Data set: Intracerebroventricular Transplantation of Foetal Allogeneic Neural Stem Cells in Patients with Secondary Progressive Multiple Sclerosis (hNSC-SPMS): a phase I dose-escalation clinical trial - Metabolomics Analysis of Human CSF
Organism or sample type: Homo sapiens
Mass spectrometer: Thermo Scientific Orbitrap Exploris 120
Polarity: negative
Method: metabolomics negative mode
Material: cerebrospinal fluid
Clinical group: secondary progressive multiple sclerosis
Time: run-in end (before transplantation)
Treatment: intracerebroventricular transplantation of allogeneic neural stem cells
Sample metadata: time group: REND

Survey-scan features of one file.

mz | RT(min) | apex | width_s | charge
245.103 | 1.87 | 6.4e4 | 2 | -
194.989 | 1.87 | 6.4e4 | 5 | -
149.010 | 1.88 | 3.2e5 | 1 | -
201.150 | 1.88 | 2.8e5 | 2 | 1
281.088 | 1.88 | 1.4e5 | 5 | -
445.138 | 1.88 | 8.6e4 | 8 | -
249.117 | 1.88 | 7.6e4 | 3 | -
257.176 | 1.88 | 7.6e4 | 3 | -
300.098 | 1.88 | 7.0e5 | 6 | 1
286.083 | 1.88 | 6.6e5 | 6 | 1
339.003 | 1.88 | 4.9e5 | 6 | 1
302.073 | 1.88 | 2.9e5 | 6 | -
345.050 | 1.88 | 2.3e5 | 9 | -
91.022 | 1.88 | 1.6e5 | 3 | -
278.051 | 1.88 | 1.3e5 | 5 | -
355.018 | 1.88 | 7.8e4 | 6 | -
131.035 | 1.88 | 7.2e4 | 12 | -
121.030 | 1.89 | 5.3e5 | 2 | 1
377.022 | 1.89 | 1.8e5 | 5 | -
310.164 | 1.89 | 1.8e5 | 1 | -
482.261 | 1.89 | 1.7e5 | 2 | -
237.117 | 1.89 | 1.3e5 | 2 | -
143.071 | 1.89 | 9.7e4 | 40 | -
322.119 | 1.89 | 8.5e4 | 2 | -
338.060 | 1.89 | 8.3e4 | 8 | -
357.014 | 1.89 | 7.4e4 | 7 | -
264.158 | 1.89 | 7.1e4 | 1 | -
343.125 | 1.89 | 6.9e4 | 4 | -
339.164 | 1.89 | 6.8e4 | 1 | -
207.106 | 1.89 | 1.2e6 | 4 | -
321.120 | 1.89 | 1.2e6 | 1 | -
117.929 | 1.89 | 8.2e5 | 6 | 1
129.092 | 1.89 | 7.9e5 | 1 | -
225.008 | 1.89 | 5.6e5 | 2 | -
443.141 | 1.89 | 5.1e5 | 6 | -
297.075 | 1.89 | 4.9e5 | 1 | -
276.054 | 1.89 | 4.0e5 | 5 | -
262.098 | 1.89 | 2.7e5 | 1 | -
267.073 | 1.89 | 2.1e5 | 6 | -
324.179 | 1.89 | 1.1e5 | 2 | -
327.164 | 1.89 | 1.1e5 | 1 | -
116.972 | 1.89 | 1.0e5 | 11 | -
141.092 | 1.89 | 1.0e5 | 3 | -
303.039 | 1.89 | 8.8e4 | 1 | -
308.103 | 1.89 | 8.2e4 | 1 | -
403.234 | 1.89 | 7.9e4 | 1 | -
278.153 | 1.89 | 7.0e4 | 1 | -
271.119 | 1.89 | 6.4e4 | 6 | -
221.067 | 1.90 | 8.4e5 | 6 | -
194.906 | 1.90 | 2.3e5 | 7 | -
279.048 | 1.90 | 1.0e5 | 6 | -
297.065 | 1.90 | 1.0e5 | 6 | -
225.150 | 1.90 | 3.2e5 | 1 | -
118.927 | 1.90 | 2.3e5 | 8 | -
320.190 | 1.90 | 2.1e5 | 1 | -
321.081 | 1.90 | 1.7e5 | 6 | -
162.020 | 1.90 | 1.3e5 | 2 | -
233.046 | 1.90 | 9.0e4 | 2 | -
94.925 | 1.90 | 7.8e4 | 5 | -
253.144 | 1.91 | 4.3e5 | 2 | -
199.134 | 1.91 | 2.7e5 | 5 | -
253.093 | 1.91 | 1.8e5 | 9 | -
209.155 | 1.91 | 1.1e5 | 1 | -
119.947 | 1.91 | 1.0e5 | 7 | -
227.165 | 1.91 | 7.1e4 | 3 | -
136.017 | 1.91 | 2.3e5 | 1 | -
587.308 | 1.91 | 1.5e5 | 2 | -
387.202 | 1.91 | 7.3e4 | 2 | -
317.161 | 1.91 | 7.1e4 | 5 | -
445.085 | 1.91 | 6.7e4 | 6 | -
135.045 | 1.92 | 3.6e5 | 3 | -
201.906 | 1.92 | 9.4e4 | 6 | -
341.179 | 1.92 | 7.8e4 | 4 | -
301.006 | 1.92 | 7.6e5 | 1 | -
182.989 | 1.92 | 4.6e5 | 2 | -
243.160 | 1.92 | 3.3e5 | 1 | -
146.966 | 1.92 | 1.2e5 | 7 | -
92.928 | 1.92 | 1.0e5 | 8 | -
99.045 | 1.92 | 6.6e4 | 5 | -
279.013 | 1.92 | 9.0e5 | 1 | -
288.044 | 1.92 | 3.8e5 | 2 | -
289.041 | 1.92 | 2.9e5 | 2 | -
373.045 | 1.92 | 2.6e5 | 1 | -
375.024 | 1.92 | 2.1e5 | 1 | -
302.005 | 1.92 | 1.4e5 | 1 | -
303.003 | 1.92 | 7.9e4 | 2 | -
114.934 | 1.93 | 4.3e5 | 18 | -
355.011 | 1.93 | 1.8e5 | 2 | -
255.160 | 1.93 | 1.1e5 | 10 | -
147.959 | 1.93 | 1.1e5 | 78 | -
74.990 | 1.93 | 8.9e4 | 2 | -
174.887 | 1.93 | 8.0e4 | 8 | -
128.005 | 1.93 | 7.6e4 | 8 | -
150.009 | 1.93 | 1.2e6 | 1 | -
300.026 | 1.93 | 8.0e5 | 2 | -
212.046 | 1.93 | 7.0e5 | 1 | -
353.014 | 1.93 | 4.8e5 | 2 | -
91.022 | 1.93 | 4.4e5 | 1 | -
309.138 | 1.93 | 3.3e5 | 1 | -
479.301 | 1.93 | 2.4e5 | 1 | -
74.991 | 1.93 | 2.4e5 | 1 | -
169.034 | 1.93 | 2.3e5 | 1 | -
235.119 | 1.93 | 2.2e5 | 1 | -
156.991 | 1.93 | 1.6e5 | 11 | -
463.113 | 1.93 | 1.5e5 | 18 | -
125.900 | 1.93 | 1.4e5 | 2 | -
317.037 | 1.93 | 1.4e5 | 2 | -
380.033 | 1.93 | 1.1e5 | 2 | -
71.014 | 1.93 | 1.1e5 | 66 | -
171.028 | 1.93 | 1.1e5 | 2 | -
100.934 | 1.93 | 1.0e5 | 4 | -
135.042 | 1.93 | 9.6e4 | 9 | -
161.022 | 1.93 | 8.7e4 | 3 | -
181.087 | 1.93 | 7.9e4 | 5 | -
298.047 | 1.93 | 7.5e4 | 2 | -
361.062 | 1.93 | 7.0e4 | 6 | -
115.004 | 1.93 | 6.4e4 | 4 | -
162.104 | 1.93 | 6.3e4 | 4 | -
262.098 | 1.94 | 7.6e5 | 1 | -
132.868 | 1.94 | 6.5e5 | 3 | -
142.020 | 1.94 | 1.8e5 | 14 | -
177.041 | 1.94 | 1.7e5 | 2 | -
309.153 | 1.94 | 1.4e5 | 2 | -
335.021 | 1.94 | 1.2e5 | 6 | -
238.102 | 1.94 | 1.2e5 | 7 | -
315.145 | 1.94 | 1.0e5 | 2 | -
87.045 | 1.94 | 9.2e4 | 5 | -
256.846 | 1.94 | 8.5e4 | 11 | -
251.129 | 1.94 | 7.9e4 | 4 | -
361.150 | 1.94 | 7.5e4 | 2 | -
127.001 | 1.94 | 1.2e6 | 5 | -
301.023 | 1.94 | 5.1e5 | 2 | -
237.062 | 1.94 | 3.4e5 | 1 | -
329.197 | 1.94 | 2.7e5 | 2 | -
208.109 | 1.94 | 1.5e5 | 10 | -
193.087 | 1.94 | 1.2e5 | 2 | -
311.150 | 1.94 | 8.4e4 | 5 | -
257.103 | 1.94 | 7.6e4 | 3 | -
163.040 | 1.94 | 7.0e4 | 4 | -
305.031 | 1.95 | 8.3e5 | 1 | -
291.016 | 1.95 | 7.0e5 | 2 | -
226.007 | 1.95 | 6.6e5 | 1 | -
447.064 | 1.95 | 5.6e5 | 1 | -
144.046 | 1.95 | 3.7e5 | 3 | -
181.036 | 1.95 | 3.5e5 | 1 | -
227.022 | 1.95 | 3.5e5 | 2 | -
269.034 | 1.95 | 3.2e5 | 1 | -
278.015 | 1.95 | 3.1e5 | 2 | -
227.041 | 1.95 | 3.1e5 | 1 | -
136.863 | 1.95 | 2.1e5 | 2 | -
305.088 | 1.95 | 1.9e5 | 1 | -
313.114 | 1.95 | 1.9e5 | 8 | -
319.104 | 1.95 | 1.7e5 | 1 | -
295.086 | 1.95 | 1.6e5 | 9 | -
300.030 | 1.95 | 1.3e5 | 2 | -
167.020 | 1.95 | 1.2e5 | 2 | -
205.087 | 1.95 | 1.1e5 | 1 | -
111.045 | 1.95 | 9.3e4 | 2 | -
269.139 | 1.95 | 8.6e4 | 5 | -
358.993 | 1.95 | 8.1e4 | 3 | -
594.123 | 1.95 | 6.4e4 | 8 | -
359.065 | 1.95 | 4.6e5 | 8 | -
601.323 | 1.95 | 4.3e5 | 1 | 1
521.137 | 1.95 | 2.4e5 | 18 | -
169.087 | 1.95 | 1.9e5 | 2 | -
259.083 | 1.95 | 1.3e5 | 1 | -
595.119 | 1.95 | 8.0e4 | 1 | -
401.218 | 1.96 | 9.5e4 | 3 | -
208.105 | 1.96 | 8.6e4 | 12 | -
237.098 | 1.96 | 9.9e5 | 10 | -
143.108 | 1.96 | 5.5e5 | 1 | -
155.071 | 1.96 | 1.7e5 | 1 | -
323.169 | 1.96 | 1.5e5 | 2 | -
182.989 | 1.96 | 1.3e5 | 1 | -
271.155 | 1.96 | 1.2e5 | 4 | -
321.174 | 1.96 | 1.1e5 | 1 | -
215.033 | 1.96 | 7.2e4 | 6 | -
301.060 | 1.97 | 1.1e6 | 1 | -
226.987 | 1.97 | 3.2e5 | 2 | -
421.223 | 1.97 | 2.9e5 | 1 | -
407.208 | 1.97 | 1.5e5 | 2 | -
235.065 | 1.97 | 1.5e5 | 1 | -
94.981 | 1.97 | 8.4e4 | 4 | -
279.164 | 1.97 | 9.5e5 | 1 | -
222.121 | 1.97 | 7.5e5 | 11 | -
138.020 | 1.97 | 6.1e5 | 1 | -
379.156 | 1.97 | 2.7e5 | 1 | -
256.192 | 1.97 | 2.4e5 | 1 | -
393.172 | 1.97 | 2.3e5 | 1 | -
369.127 | 1.97 | 1.5e5 | 1 | -
227.202 | 1.97 | 1.1e5 | 12 | -
411.094 | 1.97 | 1.1e5 | 1 | -
212.129 | 1.97 | 1.1e5 | 1 | -
325.166 | 1.97 | 7.9e4 | 2 | -
209.103 | 1.97 | 7.0e4 | 5 | -
177.092 | 1.97 | 6.8e4 | 4 | -
299.026 | 1.98 | 8.7e5 | 1 | -
171.832 | 1.98 | 1.0e5 | 1 | -
161.100 | 1.98 | 7.8e5 | 9 | 1
168.030 | 1.98 | 4.0e5 | 3 | -
329.233 | 1.98 | 1.9e5 | 2 | -
238.098 | 1.98 | 1.2e5 | 10 | -
297.207 | 1.98 | 8.6e4 | 1 | -
165.056 | 1.98 | 6.4e4 | 4 | -
305.216 | 1.99 | 8.2e5 | 2 | 1
253.075 | 1.99 | 1.8e5 | 2 | -
277.181 | 1.99 | 8.5e4 | 1 | -
358.123 | 1.99 | 8.8e5 | 1 | -
123.902 | 1.99 | 7.1e5 | 13 | -
125.900 | 1.99 | 2.7e5 | 10 | -
251.078 | 1.99 | 6.7e4 | 1 | -
222.125 | 2.00 | 1.3e6 | 12 | -
283.104 | 2.00 | 4.2e5 | 10 | -
147.947 | 2.00 | 3.2e5 | 10 | -
329.288 | 2.00 | 2.9e5 | 7 | -
149.945 | 2.00 | 1.8e5 | 9 | -
129.092 | 2.00 | 1.8e5 | 2 | -
91.022 | 2.00 | 1.7e5 | 1 | -
443.066 | 2.00 | 1.6e5 | 1 | -
228.991 | 2.00 | 1.0e5 | 14 | -
337.184 | 2.00 | 9.6e4 | 2 | -
216.830 | 2.00 | 9.6e4 | 3 | -
332.174 | 2.00 | 8.8e4 | 2 | -
114.936 | 2.00 | 8.5e4 | 4 | -
307.155 | 2.00 | 7.4e4 | 2 | -
105.955 | 2.00 | 7.0e4 | 4 | -
149.061 | 2.00 | 1.3e6 | 2 | 1
397.226 | 2.00 | 1.1e6 | 1 | -
150.002 | 2.00 | 5.6e5 | 2 | -
214.833 | 2.00 | 2.4e5 | 6 | -
227.165 | 2.00 | 1.8e5 | 1 | -
407.187 | 2.00 | 1.8e5 | 1 | -
284.268 | 2.00 | 1.6e5 | 10 | -
554.346 | 2.00 | 1.5e5 | 2 | -
237.044 | 2.00 | 1.5e5 | 1 | -
383.143 | 2.00 | 1.2e5 | 1 | -
239.023 | 2.00 | 1.1e5 | 1 | -
303.181 | 2.00 | 1.1e5 | 1 | -
425.109 | 2.00 | 1.1e5 | 1 | -
273.075 | 2.00 | 9.7e4 | 10 | -
341.270 | 2.00 | 6.4e4 | 3 | -
199.134 | 2.01 | 6.8e5 | 2 | 1
421.227 | 2.01 | 4.3e5 | 1 | -
212.835 | 2.01 | 2.5e5 | 6 | -
179.073 | 2.01 | 1.8e5 | 1 | -
125.899 | 2.01 | 1.7e5 | 10 | -
420.152 | 2.01 | 9.4e4 | 8 | -
236.879 | 2.01 | 7.2e4 | 4 | -
353.014 | 2.01 | 1.2e6 | 1 | -
178.077 | 2.01 | 6.3e5 | 1 | -
441.253 | 2.01 | 4.8e5 | 1 | -
257.176 | 2.01 | 4.4e5 | 2 | 1
223.118 | 2.01 | 4.3e5 | 11 | -
261.098 | 2.01 | 4.0e5 | 2 | -
192.067 | 2.01 | 1.5e5 | 1 | -
269.212 | 2.01 | 1.2e5 | 8 | -
522.138 | 2.01 | 8.8e4 | 15 | -
223.082 | 2.01 | 8.7e4 | 5 | -
573.330 | 2.01 | 8.6e4 | 1 | -
269.249 | 2.01 | 6.6e4 | 5 | -
318.036 | 2.01 | 5.1e5 | 1 | -
355.011 | 2.01 | 5.1e5 | 1 | -
275.114 | 2.01 | 4.4e5 | 2 | -
319.034 | 2.01 | 3.5e5 | 1 | -
321.120 | 2.01 | 3.3e5 | 2 | -
364.041 | 2.01 | 2.8e5 | 1 | -
347.011 | 2.01 | 2.5e5 | 1 | -
485.280 | 2.01 | 2.5e5 | 1 | -
365.039 | 2.01 | 2.3e5 | 1 | -
415.234 | 2.01 | 2.3e5 | 1 | -
380.033 | 2.01 | 2.1e5 | 1 | -
403.197 | 2.01 | 2.0e5 | 2 | -
354.013 | 2.01 | 2.0e5 | 1 | -
214.153 | 2.01 | 1.0e5 | 2 | -
115.004 | 2.01 | 7.0e4 | 9 | -
302.005 | 2.02 | 3.1e5 | 1 | -
313.042 | 2.02 | 2.5e5 | 2 | -
409.236 | 2.02 | 2.2e5 | 1 | -
241.108 | 2.02 | 1.7e5 | 2 | -
389.182 | 2.02 | 1.7e5 | 1 | -
211.134 | 2.02 | 1.2e5 | 3 | -
138.860 | 2.02 | 1.1e5 | 7 | -
312.731 | 2.02 | 7.3e4 | 5 | -
111.045 | 2.02 | 7.0e4 | 1 | -
179.986 | 2.02 | 9.7e5 | 1 | -
286.202 | 2.02 | 7.3e5 | 1 | -
708.349 | 2.02 | 4.4e5 | 1 | 3
846.620 | 2.02 | 3.0e5 | 8 | -
445.296 | 2.02 | 2.8e5 | 1 | -
272.187 | 2.02 | 2.6e5 | 1 | -
169.087 | 2.02 | 2.2e5 | 1 | -
226.181 | 2.02 | 2.0e5 | 1 | -
175.076 | 2.02 | 2.0e5 | 3 | -
65.015 | 2.02 | 1.6e5 | 3 | -
269.176 | 2.02 | 1.1e5 | 4 | -
525.201 | 2.02 | 9.0e4 | 10 | -
656.160 | 2.02 | 8.4e4 | 5 | -
833.610 | 2.02 | 8.0e4 | 8 | -
653.302 | 2.02 | 6.9e4 | 2 | -
170.001 | 2.02 | 6.3e4 | 2 | -
300.026 | 2.03 | 7.3e5 | 2 | -
237.044 | 2.03 | 5.2e5 | 1 | -
307.195 | 2.03 | 5.1e5 | 3 | 1
335.117 | 2.03 | 3.9e5 | 1 | -
169.834 | 2.03 | 2.5e5 | 7 | -
91.022 | 2.03 | 2.3e5 | 2 | -
291.160 | 2.03 | 1.8e5 | 1 | -
358.993 | 2.03 | 1.4e5 | 2 | -
221.155 | 2.03 | 1.3e5 | 1 | -
417.156 | 2.03 | 1.1e5 | 1 | -
171.832 | 2.03 | 1.0e5 | 5 | -
183.103 | 2.03 | 9.0e4 | 6 | -
870.679 | 2.03 | 8.9e4 | 8 | -
533.352 | 2.03 | 7.7e4 | 4 | -
219.088 | 2.03 | 7.1e4 | 6 | -
337.206 | 2.03 | 9.1e5 | 1 | -
225.796 | 2.03 | 6.4e5 | 7 | -
302.059 | 2.03 | 3.6e5 | 1 | -
259.119 | 2.03 | 2.7e5 | 1 | -
303.057 | 2.03 | 2.6e5 | 1 | -
335.135 | 2.03 | 2.4e5 | 2 | -
412.171 | 2.03 | 1.1e5 | 5 | -
381.123 | 2.03 | 1.1e5 | 2 | -
347.094 | 2.03 | 7.8e4 | 5 | -
449.043 | 2.03 | 7.5e4 | 2 | -
221.801 | 2.04 | 9.9e5 | 8 | -
285.171 | 2.04 | 3.6e5 | 2 | -
316.075 | 2.04 | 3.6e5 | 1 | -
167.020 | 2.04 | 2.9e5 | 1 | -
832.606 | 2.04 | 1.5e5 | 8 | -
802.560 | 2.04 | 1.3e5 | 7 | 1
227.022 | 2.04 | 1.2e5 | 3 | -
789.613 | 2.04 | 1.1e5 | 6 | -
829.580 | 2.04 | 1.1e5 | 8 | -
160.038 | 2.04 | 1.0e5 | 77 | -
892.607 | 2.04 | 9.8e4 | 5 | -
430.182 | 2.04 | 9.3e4 | 6 | -
165.056 | 2.04 | 9.1e4 | 1 | -
158.910 | 2.04 | 8.5e4 | 4 | -
455.267 | 2.04 | 8.0e4 | 7 | -
482.254 | 2.04 | 6.6e4 | 6 | -
367.126 | 2.04 | 6.5e4 | 2 | -
187.134 | 2.04 | 6.4e4 | 2 | -
792.576 | 2.04 | 1.3e6 | 14 | 1
127.001 | 2.04 | 9.3e5 | 5 | -
804.576 | 2.04 | 6.9e5 | 10 | 1
270.207 | 2.04 | 6.4e5 | 1 | -
366.222 | 2.04 | 5.6e5 | 5 | -
134.866 | 2.04 | 5.4e5 | 8 | -
277.145 | 2.04 | 4.8e5 | 1 | -
80.917 | 2.04 | 4.4e5 | 11 | -
427.032 | 2.04 | 3.5e5 | 2 | 1
843.595 | 2.04 | 3.3e5 | 6 | -
820.600 | 2.04 | 2.7e5 | 7 | -
391.056 | 2.04 | 1.6e5 | 2 | -
136.967 | 2.04 | 1.5e5 | 6 | -
843.660 | 2.04 | 1.2e5 | 4 | 1
454.052 | 2.04 | 1.1e5 | 3 | -
810.529 | 2.04 | 1.0e5 | 8 | -
431.032 | 2.04 | 1.0e5 | 3 | -
821.566 | 2.04 | 9.9e4 | 6 | -
855.659 | 2.04 | 9.6e4 | 8 | -
871.626 | 2.04 | 9.4e4 | 7 | -
122.951 | 2.04 | 7.4e4 | 6 | -
161.914 | 2.04 | 6.9e4 | 4 | -
852.612 | 2.04 | 6.5e4 | 5 | -
223.798 | 2.05 | 1.1e6 | 8 | -
417.211 | 2.05 | 6.3e5 | 1 | 1
443.242 | 2.05 | 4.4e5 | 8 | -
383.175 | 2.05 | 3.8e5 | 8 | -
182.955 | 2.05 | 2.3e5 | 7 | -
433.012 | 2.05 | 1.7e5 | 2 | -
227.794 | 2.05 | 1.6e5 | 7 | -
869.611 | 2.05 | 1.4e5 | 6 | -
655.159 | 2.05 | 1.3e5 | 9 | -
641.091 | 2.05 | 7.8e4 | 16 | -
290.028 | 2.05 | 6.5e4 | 2 | -
381.232 | 2.05 | 5.2e5 | 1 | -
152.035 | 2.05 | 4.0e5 | 2 | -
357.123 | 2.05 | 3.8e5 | 8 | -
270.079 | 2.05 | 3.7e5 | 1 | -
816.576 | 2.05 | 3.1e5 | 8 | -
421.148 | 2.05 | 2.4e5 | 9 | -
163.040 | 2.05 | 1.2e5 | 8 | -
138.965 | 2.05 | 9.4e4 | 8 | -
287.223 | 2.05 | 7.1e4 | 5 | -
403.252 | 2.05 | 6.9e4 | 6 | -
716.126 | 2.05 | 6.3e4 | 4 | -
275.114 | 2.05 | 9.6e5 | 2 | 1
163.076 | 2.05 | 9.1e5 | 1 | 1
227.165 | 2.05 | 3.9e5 | 1 | -
317.073 | 2.05 | 3.4e5 | 1 | -
443.196 | 2.05 | 3.2e5 | 7 | -
167.837 | 2.05 | 2.9e5 | 9 | -
283.049 | 2.05 | 2.6e5 | 2 | -
156.912 | 2.05 | 2.4e5 | 6 | -
366.168 | 2.05 | 2.1e5 | 6 | -
333.102 | 2.05 | 1.6e5 | 1 | -
68.996 | 2.05 | 1.4e5 | 4 | -
820.564 | 2.05 | 1.3e5 | 6 | -
